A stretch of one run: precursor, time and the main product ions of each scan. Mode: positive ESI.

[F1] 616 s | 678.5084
[422.2594 100]
[423.2625 29]
[678.5078 25]
[424.2698 5]

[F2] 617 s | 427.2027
[367.1781 100]
[427.2023 89]
[368.1827 25]
[165.0658 12]
[203.0823 9]
[119.0541 6]
[295.1544 5]
[239.1615 4]
[183.0920 4]
[187.0884 4]
[285.1678 4]
[177.0675 4]
[191.0848 4]
[149.0701 3]
[171.0952 3]
[336.1556 3]
[107.0549 3]
[135.0878 3]
[133.0716 3]
[133.0387 3]
[155.0563 3]
[196.1036 3]
[205.0993 3]
[204.0849 3]
[237.0923 3]
[143.0561 3]
[174.9684 3]

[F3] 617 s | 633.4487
[633.4494 100]
[353.2028 66]
[631.4883 28]
[354.2181 14]
[253.1791 11]
[630.4791 10]
[271.1892 9]
[594.4443 8]
[151.0489 7]
[593.4349 6]
[169.0761 6]
[145.0735 5]
[159.0903 5]
[171.0943 5]
[173.0741 5]
[299.1910 5]
[630.5853 5]
[323.2852 5]
[119.0556 5]
[187.1259 5]
[189.1027 4]
[211.1268 4]
[295.1748 4]
[253.1306 4]
[348.2434 4]
[381.1936 4]
[285.2020 4]
[109.0686 3]
[161.0703 3]
[265.0865 3]
[264.1156 3]
[376.2776 3]
[613.4830 3]
[255.1929 3]
[269.2047 3]
[579.4299 3]

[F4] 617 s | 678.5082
[422.2598 100]
[423.2621 28]
[678.5078 19]
[424.2714 9]
[675.5161 4]
[607.4344 4]
[676.5244 4]
[608.4349 2]

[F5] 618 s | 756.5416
[756.5406 100]
[696.5191 9]
[320.1375 9]
[753.5408 8]
[697.5223 6]
[584.3904 6]
[274.1282 5]
[754.6252 5]
[644.4191 4]
[321.1380 4]
[184.0492 3]
[302.1266 3]
[472.2589 2]
[754.5628 2]
[375.2434 2]
[501.3160 2]
[347.2098 2]
[645.4307 2]
[698.5261 2]
[228.1159 2]
[147.9861 2]
[752.5552 2]
[499.3728 2]
[362.2708 1]
[383.3587 1]
[693.5282 1]
[585.3932 1]
[436.2820 1]
[101.0372 1]
[203.1595 1]
[161.1037 1]
[692.5185 1]
[189.1411 1]
[133.0726 1]
[109.0695 1]
[159.0895 1]

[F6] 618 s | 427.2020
[367.1785 100]
[427.2026 72]
[368.1822 20]
[165.0668 6]
[369.1884 5]
[119.0554 4]
[149.0694 4]
[137.0715 4]
[163.0867 3]
[185.0734 3]
[205.1066 3]
[335.1511 2]
[177.0689 2]
[395.1724 2]
[133.0742 2]
[131.0576 2]
[94.0388 2]
[141.0660 2]
[187.1274 2]
[277.1284 2]
[124.9694 2]
[159.0537 2]
[121.0725 2]

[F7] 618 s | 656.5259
[653.4399 100]
[151.0490 92]
[168.0784 58]
[654.4445 48]
[402.2940 47]
[152.0530 11]
[400.2789 10]
[460.2866 10]
[353.1987 8]
[654.5635 7]
[149.1066 6]
[403.2937 6]
[169.0790 5]
[371.2128 5]
[135.0865 5]
[549.3351 5]
[225.0604 4]
[404.3059 4]
[215.1578 4]
[233.1762 4]
[653.5641 4]
[91.0207 4]
[397.1895 4]
[461.2861 3]
[595.4441 3]
[546.3740 3]
[369.1930 3]
[166.0634 3]
[401.2246 3]
[445.2752 3]
[211.1260 3]
[544.3596 3]
[121.0729 3]
[175.1232 3]
[654.3555 3]
[323.2836 2]

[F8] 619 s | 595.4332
[595.4319 100]
[353.1996 30]
[354.2032 9]
[593.4608 1]
[339.2168 1]
[341.2024 1]
[281.1759 1]
[337.2029 1]
[355.2028 1]
[171.0944 1]
[253.1761 1]
[201.1071 1]
[592.6691 1]
[299.1856 1]
[183.0966 1]
[593.6708 1]
[147.0936 1]

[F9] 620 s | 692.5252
[692.5255 100]
[436.2766 56]
[437.2791 20]
[628.5265 6]
[689.5054 4]
[438.2846 3]
[690.5002 3]
[372.2852 2]
[422.2586 2]
[276.1095 2]
[629.5255 2]
[424.2788 2]
[211.1269 2]
[311.1445 2]
[273.2548 2]
[369.3499 1]
[293.1983 1]
[437.2209 1]
[631.4810 1]
[439.3002 1]
[433.2756 1]
[627.4993 1]
[264.1846 1]

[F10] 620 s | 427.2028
[367.1793 100]
[427.2039 86]
[165.0661 19]
[368.1846 19]
[177.0665 7]
[369.1874 5]
[203.0839 5]
[285.1693 4]
[239.1648 4]
[183.0945 3]
[90.9411 3]
[117.0374 3]
[155.0605 3]
[175.0880 3]
[211.0907 3]
[119.0534 3]
[193.1022 3]
[295.1542 3]
[185.8661 3]
[291.1538 2]
[395.1693 2]
[187.0514 2]
[161.1093 2]

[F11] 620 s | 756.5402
[756.5388 100]
[754.6176 7]
[644.4147 6]
[320.1368 5]
[696.5203 4]
[697.5314 4]
[135.0891 4]
[361.2637 4]
[362.2675 4]
[159.0924 4]
[753.5859 3]
[347.2104 3]
[375.2408 3]
[584.3900 3]
[184.0515 3]
[274.1273 3]
[754.5203 2]
[97.0689 2]
[147.9885 2]
[645.4141 2]
[392.2837 2]
[383.3567 2]
[255.1859 2]
[499.3720 2]
[185.1088 2]
[472.2699 2]
[83.0505 2]
[692.5233 2]
[93.0354 2]
[149.1061 2]
[121.0724 2]
[101.0371 1]
[147.0923 1]
[292.1423 1]
[307.2835 1]
[585.3849 1]

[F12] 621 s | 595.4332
[595.4332 100]
[353.1987 40]
[354.2021 11]
[253.1770 1]
[593.4551 1]
[183.0958 1]
[325.2012 1]
[339.2191 1]
[299.1863 1]
[197.1121 1]
[185.1096 1]

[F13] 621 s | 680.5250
[680.5247 100]
[424.2751 59]
[425.2790 19]
[422.2594 9]
[195.1169 5]
[678.5086 4]
[438.2961 4]
[677.5000 3]
[616.5276 3]
[423.2688 3]
[678.5614 3]
[609.4543 2]
[151.1234 2]
[353.1978 2]
[676.9788 2]
[149.1057 2]
[426.2791 1]
[677.5545 1]
[678.4404 1]
[253.1844 1]

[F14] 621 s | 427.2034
[367.1785 100]
[427.2035 68]
[368.1818 18]
[165.0669 10]
[191.0851 5]
[177.0666 4]
[369.1932 3]
[121.0705 3]
[267.1546 3]
[133.0711 3]
[218.1124 3]
[261.1679 3]
[361.2258 3]
[257.1383 3]
[385.1830 3]
[175.0887 3]
[187.0515 3]
[239.1601 2]
[149.0669 2]
[149.1072 2]
[295.1556 2]
[385.2108 2]
[209.1071 2]
[249.1444 2]
[183.0934 2]
[107.0146 2]
[247.1479 2]
[296.1580 2]

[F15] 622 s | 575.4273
[575.4274 100]
[463.2968 21]
[464.3042 6]
[351.1655 3]
[573.4449 2]
[323.1833 2]
[572.4807 1]
[465.3006 1]
[333.1542 1]
[317.1971 1]
[318.2256 1]
[515.4475 1]

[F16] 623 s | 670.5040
[670.5020 100]
[558.3733 20]
[668.5239 9]
[446.2447 8]
[559.3795 7]
[412.2759 2]
[334.1147 2]
[667.5231 2]
[609.4471 1]
[428.2331 1]
[667.4493 1]
[560.3831 1]
[353.1979 1]
[417.3008 1]
[413.2835 1]
[610.4414 1]
[404.3043 1]
[447.2488 1]
[316.1065 1]
[147.9844 1]
[385.2390 1]
[418.3046 1]
[605.5374 1]
[668.4525 1]
[133.0730 1]
[429.2446 1]
[560.4922 1]
[137.1060 1]
[611.4404 1]
[149.1063 1]
[151.0473 1]
[384.2410 1]
[648.1119 1]
[667.3984 1]

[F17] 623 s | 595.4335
[595.4359 100]
[353.1989 44]
[593.4521 14]
[354.2034 11]
[592.6759 8]
[181.0271 8]
[325.2026 6]
[592.4652 5]
[339.2152 5]
[253.1796 4]
[339.1844 4]
[343.2233 4]
[593.6752 4]
[341.2081 4]
[271.1949 4]
[199.0368 4]
[355.2064 3]
[310.3062 3]
[131.0617 3]
[337.2051 3]
[197.1082 3]
[356.3768 3]
[225.1446 2]
[327.3270 2]
[157.0751 2]
[109.0328 2]
[135.0872 2]
[593.3132 2]
[338.2570 2]
[226.9334 2]
[281.1810 2]
[326.2064 2]
[156.0638 2]
[81.0332 2]
[539.4275 2]
[351.1618 2]

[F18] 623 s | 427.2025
[367.1793 100]
[427.2029 67]
[368.1829 18]
[165.0637 6]
[395.1794 5]
[163.0906 5]
[385.1875 4]
[203.0866 4]
[90.9399 4]
[335.1501 4]
[183.0921 4]
[229.1045 4]
[158.9389 3]
[187.0878 3]
[215.0824 3]
[425.3451 3]
[369.1886 3]
[239.1643 3]
[259.1041 3]
[158.0784 3]
[147.0529 3]
[171.0527 3]
[191.0886 2]
[205.0606 2]
[83.0521 2]
[295.1539 2]
[313.1700 2]
[424.4760 2]

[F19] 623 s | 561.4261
[309.2054 100]
[310.2096 22]
[561.4249 18]
[559.5178 17]
[135.0881 16]
[275.1818 10]
[161.1078 10]
[147.0906 10]
[159.0904 9]
[559.3774 9]
[199.1271 9]
[185.1097 8]
[559.4675 7]
[213.1434 7]
[109.0684 7]
[107.0527 6]
[119.0547 6]
[269.2115 6]
[173.1085 6]
[123.0879 5]
[133.0698 5]
[303.2155 5]
[145.0750 5]
[171.0897 4]
[187.1254 4]
[201.1440 4]
[143.0586 4]
[157.0758 4]
[310.2921 4]
[175.1238 3]
[189.1394 3]
[559.1296 3]
[149.1064 3]
[137.0659 3]
[282.2634 3]
[227.1599 3]

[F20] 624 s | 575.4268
[575.4257 100]
[573.4867 36]
[463.2959 26]
[464.3000 7]
[323.1847 6]
[572.4682 4]
[351.1676 4]
[325.1736 3]
[422.3529 3]
[200.1292 3]
[352.1695 2]
[515.4485 2]
[185.1069 2]
[297.1898 2]
[408.1912 2]
[317.1894 2]
[183.0389 2]
[289.1674 2]
[324.2176 2]
[572.3869 2]

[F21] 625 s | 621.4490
[621.4487 100]
[353.1996 47]
[540.0043 30]
[558.0143 12]
[354.2017 11]
[477.9845 9]
[475.9882 7]
[393.9592 6]
[455.9812 5]
[619.5259 4]
[541.0070 4]
[331.9453 4]
[325.2032 4]
[351.9495 3]
[413.9702 3]
[367.2135 3]
[415.9673 3]
[457.9778 2]
[147.0895 2]
[311.9365 2]
[619.4579 2]
[355.2034 2]
[281.1738 2]
[561.4312 2]
[309.9373 2]
[365.1994 2]
[559.0214 2]
[197.1105 2]
[253.1752 1]
[373.9540 1]
[606.6168 1]
[395.9523 1]
[271.1893 1]
[309.2052 1]
[353.9449 1]
[287.9315 1]

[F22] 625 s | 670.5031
[668.5218 100]
[670.5043 80]
[412.2723 52]
[667.5153 46]
[558.3783 21]
[417.2989 14]
[609.4446 11]
[413.2751 10]
[446.2442 8]
[563.3482 7]
[559.3811 6]
[381.3495 6]
[151.0482 5]
[667.4174 5]
[560.4963 5]
[165.0683 5]
[404.3057 4]
[426.2916 4]
[610.4551 4]
[418.2967 4]
[101.0389 4]
[560.3835 4]
[355.2082 4]
[411.2713 4]
[121.0707 4]
[147.9875 4]
[356.2582 3]
[147.0888 3]
[313.2007 3]
[161.1075 3]
[414.2908 3]
[611.4935 3]
[604.5392 3]
[149.1109 3]
[611.4537 3]
[350.2963 3]

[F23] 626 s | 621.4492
[621.4492 100]
[353.1982 81]
[540.0052 37]
[354.2019 25]
[477.9866 16]
[558.0148 10]
[619.5261 9]
[455.9790 9]
[475.9884 9]
[367.2161 8]
[393.9644 7]
[413.9667 7]
[325.2027 5]
[541.0076 5]
[289.9287 5]
[415.9584 5]
[331.9432 4]
[363.2775 4]
[365.1968 4]
[355.2055 4]
[269.9230 3]
[133.0747 3]
[351.9497 3]
[416.9575 3]
[253.1792 3]
[457.9727 3]
[619.4276 3]
[281.1733 3]
[173.1077 3]
[606.6259 2]
[353.9475 2]
[299.1871 2]
[145.0747 2]
[185.1118 2]
[368.2210 2]
[395.9574 2]

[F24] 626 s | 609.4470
[609.4462 100]
[353.1985 47]
[607.4319 41]
[351.1835 16]
[354.2029 12]
[355.2132 8]
[307.1901 5]
[352.1853 3]
[356.2182 2]
[253.1787 2]
[327.2161 2]
[325.2018 2]
[299.1931 1]
[323.1830 1]
[357.2288 1]
[121.0718 1]
[352.3829 1]
[171.0927 1]
[201.1053 1]
[281.1744 1]
[105.0374 1]

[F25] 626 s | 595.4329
[595.4319 100]
[353.1990 25]
[593.4156 8]
[339.2186 7]
[354.2026 7]
[324.1888 6]
[593.4578 6]
[337.2002 4]
[592.6748 3]
[343.2106 3]
[341.1981 3]
[539.4454 3]
[592.4548 2]
[325.2048 2]
[339.1817 2]
[323.1830 2]
[93.0345 1]
[593.6851 1]
[201.1046 1]
[355.2088 1]
[340.1864 1]
[163.1186 1]
[281.1739 1]
[181.0246 1]
[264.2579 1]
[593.5789 1]
[151.0871 1]
[310.2942 1]
[342.1975 1]
[171.0603 1]
[297.1701 1]
[171.0948 1]
[227.1175 1]
[253.1777 1]
[593.2894 1]
[336.2170 1]

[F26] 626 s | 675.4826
[675.4849 100]
[673.5414 84]
[563.3530 14]
[417.3022 12]
[564.3584 5]
[151.0496 5]
[672.5114 4]
[451.2245 4]
[418.3046 4]
[609.4526 2]
[310.2614 2]
[392.2448 2]
[438.2966 2]
[424.2752 2]

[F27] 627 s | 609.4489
[609.4478 100]
[353.1984 58]
[607.4349 19]
[354.2018 13]
[351.1812 6]
[355.2105 5]
[307.1911 2]
[253.1783 2]
[299.1891 2]
[211.1283 1]
[352.1857 1]
[107.0535 1]
[159.0920 1]
[197.1105 1]

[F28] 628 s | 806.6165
[806.6165 100]
[184.0503 2]
[804.6110 2]
[803.6191 1]
[803.5713 1]

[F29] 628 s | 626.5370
[626.5361 100]
[367.2148 67]
[623.4650 35]
[368.2186 31]
[623.0322 29]
[624.4700 20]
[624.5195 17]
[84.9920 15]
[311.2104 14]
[624.0350 11]
[307.1903 10]
[565.4609 10]
[369.2250 7]
[374.2962 6]
[312.2135 5]
[341.2026 5]
[253.1759 5]
[541.0079 5]
[297.1937 4]
[308.1941 4]
[369.1950 4]
[147.0884 4]
[372.2410 3]
[159.0938 3]
[123.0858 3]
[144.0753 3]
[564.4377 3]
[298.2028 3]
[339.2433 3]
[267.1928 3]
[474.3040 3]
[211.1278 3]
[330.2324 2]
[371.2492 2]
[173.1074 2]
[187.1261 2]

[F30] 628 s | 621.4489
[367.2157 100]
[540.0057 74]
[621.4490 54]
[477.9856 26]
[619.5251 26]
[558.0145 21]
[368.2187 19]
[353.2003 19]
[455.9846 17]
[475.9917 15]
[393.9651 13]
[307.1894 12]
[413.9693 12]
[415.9694 9]
[541.0090 9]
[351.9492 7]
[331.9436 7]
[363.2736 7]
[354.2025 5]
[563.4457 5]
[565.4535 5]
[187.1234 5]
[289.9269 5]
[121.0709 5]
[619.4482 5]
[159.0918 4]
[173.1071 4]
[269.9211 4]
[395.9557 4]
[109.0690 4]
[155.0603 4]
[457.9761 4]
[478.9823 3]
[618.5244 3]
[211.1254 3]
[341.1988 3]

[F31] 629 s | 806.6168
[806.6169 100]
[804.6005 1]
[184.0531 1]
[496.3201 1]

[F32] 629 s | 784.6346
[276.2542 100]
[586.5552 34]
[277.2572 29]
[259.2259 20]
[328.3094 20]
[604.5662 19]
[424.3713 17]
[587.5608 16]
[766.6218 15]
[294.2662 13]
[588.5714 11]
[605.5685 9]
[767.6257 7]
[394.3607 6]
[406.3620 5]
[425.3746 5]
[247.2257 5]
[329.3120 5]
[260.2298 4]
[589.5750 4]
[784.6325 3]
[147.0897 3]
[310.2978 3]
[574.5529 3]
[375.2401 3]
[295.2694 3]
[96.0468 2]
[366.3270 2]
[768.6287 2]
[161.1064 2]
[368.3062 2]

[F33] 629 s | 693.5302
[693.5299 100]
[411.2638 4]
[436.2772 2]
[412.2656 1]
[438.2898 1]
[437.2835 1]
[691.4639 1]
[440.2762 1]
[317.2331 1]

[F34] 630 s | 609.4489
[609.4485 100]
[353.1983 63]
[607.4338 16]
[354.2018 16]
[351.1829 5]
[355.2126 5]
[325.2036 4]
[299.1898 3]
[281.1781 3]
[307.1908 2]
[105.0387 2]
[253.1819 2]
[133.0723 2]
[145.0755 2]
[185.1095 2]
[271.1912 2]
[185.0731 1]
[327.2176 1]
[199.1264 1]
[310.2954 1]
[197.1121 1]
[352.1891 1]
[109.0701 1]
[340.3052 1]
[95.0503 1]

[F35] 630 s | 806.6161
[806.6158 100]
[184.0525 1]
[804.6140 1]

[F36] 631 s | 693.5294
[693.5297 100]
[411.2634 4]
[412.2718 1]
[436.2747 1]
[438.2913 1]
[437.2824 1]
[630.5492 1]
[691.4680 1]
[317.2347 1]

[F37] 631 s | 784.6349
[276.2536 100]
[586.5545 33]
[277.2562 24]
[587.5609 22]
[328.3094 20]
[604.5684 17]
[259.2272 15]
[424.3722 14]
[588.5646 10]
[605.5700 10]
[766.6218 9]
[294.2643 9]
[767.6247 8]
[260.2285 6]
[425.3746 6]
[784.6318 6]
[394.3553 5]
[329.3141 5]
[375.2384 5]
[574.5565 4]
[406.3593 4]
[310.2953 4]
[278.2584 3]
[589.5749 3]
[366.3257 3]
[456.3298 3]
[768.6345 3]
[133.0770 3]
[247.2258 3]
[135.0910 2]
[295.2705 2]
[219.1920 2]
[108.0493 2]
[575.5590 2]

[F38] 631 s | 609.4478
[609.4479 100]
[353.1983 36]
[607.4315 9]
[354.2028 8]
[351.1835 4]
[325.2001 3]
[355.2134 2]
[352.1857 1]
[253.1753 1]
[592.5963 1]
[171.0933 1]
[211.1257 1]
[357.2274 1]
[161.1073 1]
[197.1118 1]
[327.2189 1]
[606.4385 1]

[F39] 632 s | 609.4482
[609.4481 100]
[353.1981 29]
[607.4315 11]
[354.2022 6]
[351.1813 3]
[355.2080 2]
[325.1987 1]
[352.1885 1]
[253.1832 1]
[299.1863 1]
[327.2180 1]
[357.2295 1]

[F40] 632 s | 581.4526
[581.4527 100]
[325.2018 62]
[326.2048 13]
[323.1855 7]
[579.4390 6]
[327.2099 2]
[324.1908 1]

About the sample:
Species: Sarcophyton glaucum
Instrument: maXis
Study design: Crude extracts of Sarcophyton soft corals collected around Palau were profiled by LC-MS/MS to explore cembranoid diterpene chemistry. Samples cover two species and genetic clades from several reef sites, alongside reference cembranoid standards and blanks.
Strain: S. glaucum clade F
Latitude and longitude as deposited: 6.98 N, 134.22 E
Material: soft coral crude extract
Extract: dichloromethane-methanol (1:1)
Setting: Peleliu
Method: C18 reverse phase, ESI positive, maXis
Study: Sarcophyton coral samples from Palau
Repository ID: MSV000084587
